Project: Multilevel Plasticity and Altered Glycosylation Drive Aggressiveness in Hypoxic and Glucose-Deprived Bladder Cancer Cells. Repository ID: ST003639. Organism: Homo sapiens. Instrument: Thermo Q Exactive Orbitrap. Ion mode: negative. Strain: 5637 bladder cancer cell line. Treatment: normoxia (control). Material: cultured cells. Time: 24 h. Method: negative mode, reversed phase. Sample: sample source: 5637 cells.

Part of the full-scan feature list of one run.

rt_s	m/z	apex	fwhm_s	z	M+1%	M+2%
696	141.9185	1.2e5	16	-	-	-
696	118.0100	1.0e5	5	-	-	-
696	131.0230	9.8e4	40	-	-	-
696	156.0308	8.0e4	43	-	-	-
696	188.9354	7.8e4	61	-	-	-
696	155.9236	7.6e4	35	-	-	-
696	154.9837	7.6e4	33	-	-	-
696	172.0260	6.3e4	39	-	-	-
696	235.0649	6.1e4	29	-	-	-
696	125.9242	5.6e4	13	-	-	-
697	85.9985	3.5e5	44	-	-	-
697	224.8561	3.4e5	39	-	-	-
697	269.2493	2.6e5	5	-	-	-
697	176.0210	2.6e5	35	-	-	-
697	118.9916	1.9e5	68	-	-	-
697	145.9645	1.6e5	16	-	-	-
697	136.0008	1.5e5	57	-	-	-
697	146.0579	1.4e5	18	-	-	-
697	133.0150	1.3e5	48	-	-	-
697	146.0277	1.2e5	20	-	-	-
697	151.0142	1.1e5	38	-	-	-
697	161.0210	1.0e5	35	-	-	-
697	110.9332	1.0e5	23	-	-	-
697	135.0192	9.1e4	42	-	-	-
697	125.9232	7.9e4	34	-	-	-
697	94.0148	7.6e4	38	-	-	-
697	101.9822	6.9e4	39	-	-	-
697	202.0370	6.5e4	23	-	-	-
697	262.8292	6.3e4	26	-	-	-
697	209.0216	5.6e4	10	-	-	-
697	117.9996	5.4e4	12	-	-	-
697	179.0359	5.3e4	13	-	-	-
697	241.8204	5.1e4	9	-	-	-
698	121.0035	5.8e5	34	-	-	-
698	136.9985	5.6e5	35	-	-	-
698	226.9976	5.2e5	55	-	-	-
698	117.0198	5.0e5	69	-	-	-
698	112.9982	4.2e5	29	-	-	-
698	133.9989	4.0e5	35	-	-	-
698	126.9042	4.0e5	27	-	-	-
698	123.0191	3.7e5	44	-	-	-
698	180.0333	3.4e5	30	-	-	-
698	132.0196	3.3e5	30	-	-	-
698	822.5728	3.2e5	53	1	35	-
698	196.0107	2.6e5	22	-	-	-
698	199.8496	2.0e5	42	-	-	-
698	191.8921	2.0e5	38	-	-	-
698	764.5587	2.0e5	59	-	-	-
698	795.5537	1.9e5	70	-	-	-
698	820.5602	1.9e5	56	-	-	-
698	136.0144	1.8e5	297	-	-	-
698	85.0032	1.8e5	47	-	-	-
698	98.9480	1.8e5	53	-	-	-
698	223.9848	1.6e5	39	-	-	-
698	197.9211	1.6e5	14	-	-	-
698	158.9587	1.5e5	51	-	-	-
698	223.8646	1.4e5	31	-	-	-
698	183.0421	1.3e5	25	-	-	-
698	107.0354	1.2e5	55	-	-	-
698	276.9947	1.2e5	22	-	-	-
698	107.9194	1.1e5	42	-	-	-
698	114.9253	9.8e4	37	-	-	-
698	101.9233	9.8e4	25	-	-	-
698	110.9748	9.7e4	48	-	-	-
698	151.0506	9.7e4	25	-	-	-
698	176.0098	9.1e4	37	-	-	-
698	175.0258	8.7e4	46	-	-	-
698	252.9746	8.2e4	16	-	-	-
698	845.5690	8.0e4	38	-	-	-
698	131.9149	6.7e4	13	-	-	-
698	207.9875	6.5e4	51	-	-	-
698	791.5219	6.4e4	55	-	-	-
698	173.0102	6.3e4	27	-	-	-
698	195.0696	6.3e4	50	-	-	-
698	212.9793	6.2e4	48	-	-	-
698	163.0025	6.1e4	22	-	-	-
698	102.0088	5.5e4	13	-	-	-
698	171.9001	5.4e4	9	-	-	-
698	208.0377	5.2e4	17	-	-	-
698	199.0373	4.9e4	8	-	-	-
698	128.0093	4.7e4	25	-	-	-
700	236.9796	6.0e5	52	-	-	-
700	105.9192	6.0e5	36	-	-	-
700	123.9336	6.0e5	35	-	-	-
700	145.0149	5.4e5	33	1	15	-
700	149.9761	4.6e5	14	-	-	-
700	160.0022	4.0e5	29	-	-	-
700	119.0120	3.6e5	29	-	-	-
700	174.9821	3.3e5	21	-	-	-
700	141.0200	3.0e5	18	-	-	-
700	200.0213	2.9e5	25	-	-	-
700	144.0197	2.8e5	17	-	-	-
700	252.0732	2.5e5	14	1	28	-
700	211.9880	2.5e5	23	-	-	-
700	123.9729	2.4e5	22	-	-	-
700	218.9062	2.3e5	16	-	-	-
700	161.0100	2.0e5	46	-	-	-
700	131.9896	1.8e5	31	-	-	-
700	158.9182	1.6e5	39	-	-	-
700	202.9773	1.5e5	14	-	-	-
700	183.0308	1.5e5	21	-	-	-
700	206.9886	1.5e5	18	-	-	-
700	186.9819	1.5e5	30	-	-	-
700	336.9739	1.5e5	10	-	-	-
700	274.9767	1.5e5	12	-	-	-
700	213.9639	1.4e5	26	-	-	-
700	219.9840	1.4e5	17	-	-	-
700	208.9843	1.2e5	16	-	-	-
700	244.9858	1.2e5	64	-	-	-
700	97.9303	1.1e5	22	-	-	-
700	212.0328	1.1e5	63	-	-	-
700	158.9867	1.1e5	17	-	-	-
700	119.0009	1.0e5	27	-	-	-
700	160.9960	1.0e5	20	-	-	-
700	152.0094	9.7e4	38	-	-	-
700	100.9451	9.1e4	38	-	-	-
700	155.0358	8.8e4	29	-	-	-
700	194.0219	8.4e4	10	-	-	-
700	180.9889	8.2e4	63	-	-	-
700	255.8369	8.2e4	22	-	-	-
700	197.0081	8.2e4	22	-	-	-
700	311.1509	8.1e4	18	-	-	-
700	184.0151	7.6e4	38	-	-	-
700	194.9885	7.6e4	80	-	-	-
700	191.0208	7.4e4	302	-	-	-
700	373.0975	7.3e4	25	-	-	-
700	215.9830	7.2e4	23	-	-	-
700	209.0330	6.7e4	13	-	-	-
700	102.9225	6.5e4	33	-	-	-
700	192.0316	6.4e4	13	-	-	-
700	218.9863	6.4e4	59	-	-	-
700	222.0061	6.2e4	10	-	-	-
700	119.0242	6.1e4	51	-	-	-
700	164.9801	6.0e4	14	-	-	-
700	172.0149	5.7e4	8	-	-	-
700	97.9329	5.4e4	9	-	-	-
700	101.9468	5.4e4	20	-	-	-
700	294.9831	5.0e4	17	-	-	-
700	110.9957	4.4e4	16	-	-	-
701	251.0964	5.0e5	21	-	-	-
701	209.0853	3.2e5	18	-	-	-
701	236.0966	3.0e5	14	-	-	-
701	268.0514	2.9e5	16	-	-	-
701	170.0103	2.9e5	18	-	-	-
701	186.0166	2.2e5	13	-	-	-
701	223.1012	1.7e5	10	-	-	-
701	201.8497	1.7e5	47	-	-	-
701	394.1526	1.4e5	5	-	-	-
701	291.9277	1.3e5	31	-	-	-
701	197.0329	1.2e5	12	-	-	-
701	115.9436	1.2e5	18	-	-	-
701	186.9142	1.2e5	55	-	-	-
701	116.0246	1.1e5	34	-	-	-
701	257.9399	1.1e5	59	-	-	-
701	136.9848	1.1e5	30	-	-	-
701	160.0146	1.1e5	35	-	-	-
701	188.0211	1.0e5	43	-	-	-
701	194.0105	1.0e5	13	-	-	-
701	323.1543	8.8e4	34	-	-	-
701	358.9748	8.6e4	18	-	-	-
701	137.9937	8.5e4	43	-	-	-
701	189.0051	8.0e4	10	-	-	-
701	147.9968	7.9e4	30	-	-	-
701	80.9157	7.8e4	56	-	-	-
701	203.8463	6.9e4	77	-	-	-
701	251.0091	6.6e4	22	-	-	-
701	168.0199	6.0e4	14	-	-	-
701	137.9826	5.9e4	8	-	-	-
701	157.0259	5.7e4	39	-	-	-
701	204.0666	5.7e4	6	-	-	-
701	133.0011	5.7e4	12	-	-	-
701	226.8251	5.5e4	43	-	-	-
701	203.0330	5.0e4	20	-	-	-
701	221.0126	4.5e4	22	-	-	-
702	351.1858	5.4e5	20	1	20	-
702	190.8837	5.1e5	247	-	-	-
702	192.8834	5.0e5	247	-	-	-
702	100.9249	3.9e5	29	-	-	-
702	103.9200	2.5e5	35	-	-	-
702	347.9907	2.2e5	14	-	-	-
702	159.0306	1.9e5	53	-	-	-
702	180.0160	1.0e5	44	-	-	-
702	792.5328	9.9e4	81	-	-	-
702	146.0311	9.8e4	13	-	-	-
702	169.0264	9.4e4	99	-	-	-
702	230.9866	8.0e4	115	-	-	-
702	252.0788	7.9e4	12	-	-	-
702	259.8138	7.8e4	26	-	-	-
702	281.9815	7.7e4	9	-	-	-
702	280.9834	7.3e4	23	-	-	-
702	141.9052	6.4e4	9	-	-	-
702	211.0264	5.7e4	8	-	-	-
702	237.1171	5.4e4	6	-	-	-
702	853.5737	5.3e4	38	-	-	-
702	321.1739	5.2e4	9	-	-	-
703	222.8562	3.9e5	34	-	-	-
703	426.9692	1.5e5	17	-	-	-
703	291.7861	8.0e4	31	-	-	-
703	337.1705	7.5e4	17	-	-	-
703	118.8988	5.7e4	9	-	-	-
705	295.2651	3.4e5	10	1	23	-
705	258.9816	1.7e5	22	-	-	-
705	261.8137	7.6e4	37	-	-	-
705	172.0261	5.1e4	19	-	-	-
706	220.9626	2.1e5	85	-	-	-
706	200.9547	1.4e5	84	-	-	-
706	177.0163	1.0e5	50	-	-	-
706	80.9737	1.0e5	65	-	-	-
706	134.8989	9.2e4	14	-	-	-
706	145.0514	7.6e4	38	-	-	-
706	202.9516	7.1e4	69	-	-	-
706	82.9708	6.8e4	12	-	-	-
706	348.9445	5.3e4	9	-	-	-
707	307.1560	3.2e5	20	-	-	-
707	134.9361	6.2e4	18	-	-	-
707	201.9061	5.0e4	18	-	-	-
709	164.9607	6.5e4	13	-	-	-
710	293.1407	8.2e4	33	-	-	-
710	130.9434	4.8e4	14	-	-	-
711	209.0126	3.2e5	140	-	-	-
711	115.0028	3.1e5	107	-	-	-
711	116.9323	7.1e4	42	-	-	-
711	163.9114	5.8e4	22	-	-	-
711	134.8521	5.7e4	16	-	-	-
711	268.7797	5.1e4	9	-	-	-
711	291.1615	5.1e4	9	-	-	-
711	247.7946	4.5e4	14	-	-	-
713	129.0185	2.1e5	111	-	-	-
713	117.9182	1.8e5	54	-	-	-
713	134.8886	1.1e5	16	-	-	-
713	308.1593	6.6e4	17	-	-	-
713	101.9328	6.2e4	18	-	-	-
713	116.9233	6.1e4	68	-	-	-
713	337.2067	6.1e4	18	-	-	-
713	365.1650	5.6e4	27	-	-	-
713	173.8287	5.4e4	22	-	-	-
713	84.0080	4.2e4	14	-	-	-
714	194.9967	1.6e5	104	-	-	-
714	216.8540	1.2e5	14	-	-	-
714	134.8896	9.0e4	10	-	-	-
714	335.1908	6.2e4	20	-	-	-
714	425.1109	4.9e4	10	-	-	-
715	157.9004	3.3e5	31	-	-	-
715	118.9260	2.9e5	55	-	-	-
715	555.2746	2.6e5	26	1	31	-
715	325.1692	9.5e4	13	-	-	-
715	154.9650	7.4e4	29	-	-	-
715	180.9810	7.3e4	39	-	-	-
715	200.0326	4.5e4	16	-	-	-
715	182.9964	4.4e4	13	-	-	-
716	421.2280	3.5e5	13	1	22	-
716	1048.6958	3.0e5	8	1	63	-
716	337.1853	1.4e5	20	-	-	-
716	325.2054	1.1e5	17	-	-	-
716	531.2746	4.9e4	17	-	-	-
718	168.9808	7.2e4	63	-	-	-
718	248.0157	7.1e4	225	-	-	-
718	481.2588	6.5e4	31	-	-	-
718	378.1576	4.6e4	5	-	-	-
718	134.9103	4.5e4	8	-	-	-
719	313.0794	8.3e4	18	-	-	-
719	339.3275	6.8e4	16	-	-	-
719	115.9231	5.5e4	12	-	-	-
719	410.1632	5.5e4	14	-	-	-
719	293.1973	5.4e4	5	-	-	-
720	321.2809	1.6e5	7	-	-	-
720	293.1630	6.4e4	10	-	-	-
720	225.7962	5.5e4	29	-	-	-
722	459.3284	2.0e5	8	1	33	-
722	125.8993	2.0e5	14	-	-	-
722	367.3595	1.1e5	22	-	-	-
722	533.2905	1.0e5	38	-	-	-
722	495.3049	7.6e4	5	-	-	-
722	522.3242	6.8e4	12	-	-	-
723	148.9059	3.8e5	44	-	-	-
723	269.2132	9.7e4	13	-	-	-
724	393.3753	4.0e4	12	-	-	-
726	165.0189	9.4e4	225	-	-	-
726	307.9948	8.9e4	225	-	-	-
726	233.0331	5.7e4	44	-	-	-
727	653.3036	1.2e5	24	1	34	-
727	507.2745	9.0e4	25	-	-	-
727	777.5499	8.1e4	215	-	-	-
727	557.2911	6.0e4	24	-	-	-
727	101.9823	5.5e4	26	-	-	-
727	147.9623	4.7e4	9	-	-	-
727	268.0060	4.5e4	12	-	-	-
727	845.5693	4.1e4	17	-	-	-
728	148.9059	4.9e5	17	-	-	-
728	135.0444	5.3e4	33	-	-	-
730	132.9910	2.7e5	224	-	-	-
730	366.9857	5.6e4	30	-	-	-
730	372.9892	4.8e4	16	-	-	-
730	279.2336	4.6e4	14	-	-	-
731	349.2066	2.4e5	18	-	-	-
731	116.9332	8.0e4	21	-	-	-
731	617.3596	7.3e4	12	-	-	-
731	828.5794	5.6e4	10	-	-	-
731	208.9843	5.1e4	31	-	-	-
731	619.2909	4.6e4	16	-	-	-
732	485.2810	5.4e5	14	1	26	-
732	307.1958	1.4e5	16	-	-	-
732	776.5477	1.2e5	30	-	-	-
732	166.9932	1.1e5	225	-	-	-
732	156.9909	6.4e4	26	-	-	-
732	778.5609	5.6e4	22	-	-	-
732	218.9064	4.5e4	12	-	-	-
732	119.0242	4.5e4	9	-	-	-
732	716.5254	4.2e4	12	-	-	-
732	157.0234	4.1e4	9	-	-	-
733	125.8992	2.6e5	13	-	-	-
733	529.3068	2.5e5	13	1	32	-
733	171.8739	1.8e5	237	-	-	-
733	803.5665	8.7e4	29	-	-	-
733	303.2010	8.1e4	17	-	-	-
733	491.2134	6.1e4	13	-	-	-
733	273.0211	5.5e4	31	-	-	-
733	138.8595	5.0e4	20	-	-	-
733	295.2283	4.4e4	9	-	-	-
733	101.9228	4.1e4	20	-	-	-
733	146.9712	4.0e4	16	-	-	-
735	197.0042	1.9e5	224	-	-	-
735	128.9961	1.8e5	40	-	-	-
735	806.5845	5.9e4	25	-	-	-
736	573.3332	1.2e5	14	-	-	-
736	369.3022	7.8e4	5	-	-	-
736	832.6053	4.8e4	20	-	-	-
737	703.5212	5.6e4	29	-	-	-
737	424.1788	5.2e4	7	-	-	-
739	347.9906	4.1e4	10	-	-	-
740	379.2534	4.9e5	9	1	18	-
740	127.0253	1.3e5	201	-	-	-
740	353.1756	1.0e5	21	-	-	-
740	161.0576	6.7e4	56	-	-	-
740	173.8286	5.6e4	21	-	-	-
740	146.9592	5.0e4	45	-	-	-
741	368.2430	5.4e5	9	1	19	-
741	567.5376	4.0e5	5	1	49	-
741	174.0362	2.4e5	209	-	-	-
741	459.3284	2.1e5	9	1	45	-
741	351.2528	2.1e5	12	-	-	-
741	138.9699	1.8e5	76	-	-	-
741	319.2417	1.7e5	5	-	-	-
741	589.5196	1.4e5	6	-	-	-
741	200.0617	1.1e5	22	-	-	-
741	420.3358	9.9e4	8	-	-	-
741	341.2231	8.9e4	6	-	-	-
741	505.3344	8.2e4	21	-	-	-
741	352.2691	7.0e4	6	-	-	-
741	194.8557	5.6e4	6	-	-	-
741	367.2329	5.5e4	9	-	-	-
741	253.0761	5.4e4	8	-	-	-
741	230.1401	5.1e4	39	-	-	-
741	150.0415	4.8e4	17	-	-	-
741	151.0507	4.2e4	16	-	-	-
743	235.9886	3.5e5	101	-	-	-
743	156.0045	2.1e5	333	-	-	-
743	160.9350	1.7e5	82	-	-	-
743	429.3348	1.7e5	5	-	-	-
743	467.2616	1.5e5	8	-	-	-
743	254.0655	9.5e4	10	-	-	-
743	262.0101	7.3e4	129	-	-	-
743	128.9127	5.9e4	14	-	-	-
743	146.9713	5.4e4	17	-	-	-
743	101.9327	5.2e4	14	-	-	-
743	163.9115	5.1e4	14	-	-	-
743	196.8529	5.1e4	9	-	-	-
743	201.0165	4.8e4	41	-	-	-
743	145.9230	4.2e4	10	-	-	-
744	412.3445	2.1e5	8	1	25	-
744	116.9333	1.0e5	16	-	-	-
744	402.3157	8.8e4	5	-	-	-
744	152.9857	7.7e4	116	-	-	-
744	127.9473	6.5e4	169	-	-	-
744	143.9066	5.9e4	8	-	-	-
744	134.0352	4.1e4	26	-	-	-
744	118.0193	4.1e4	29	-	-	-
744	175.0254	4.0e4	9	-	-	-
745	140.9798	2.4e5	209	-	-	-
745	183.9917	2.0e5	228	-	-	-
745	151.0255	2.0e5	408	-	-	-
745	145.9948	1.6e5	52	-	-	-
745	146.0163	6.8e4	62	-	-	-
745	158.9905	5.7e4	50	-	-	-
745	147.9623	5.3e4	26	-	-	-
745	208.0979	4.9e4	28	-	-	-
745	112.9887	4.5e4	10	-	-	-
745	141.9289	4.4e4	31	-	-	-
745	110.0067	4.3e4	20	-	-	-
745	144.9971	4.0e4	10	-	-	-
747	182.9966	4.9e4	12	-	-	-
747	178.9934	4.1e4	8	-	-	-
748	188.0324	4.6e4	47	-	-	-
748	792.5325	4.3e4	8	-	-	-
749	116.9330	9.6e4	9	-	-	-
749	355.2866	9.3e4	8	-	-	-
749	409.2278	5.9e4	10	-	-	-
749	157.0235	5.3e4	107	-	-	-
749	179.8834	4.7e4	28	-	-	-
750	417.2118	4.8e4	9	-	-	-
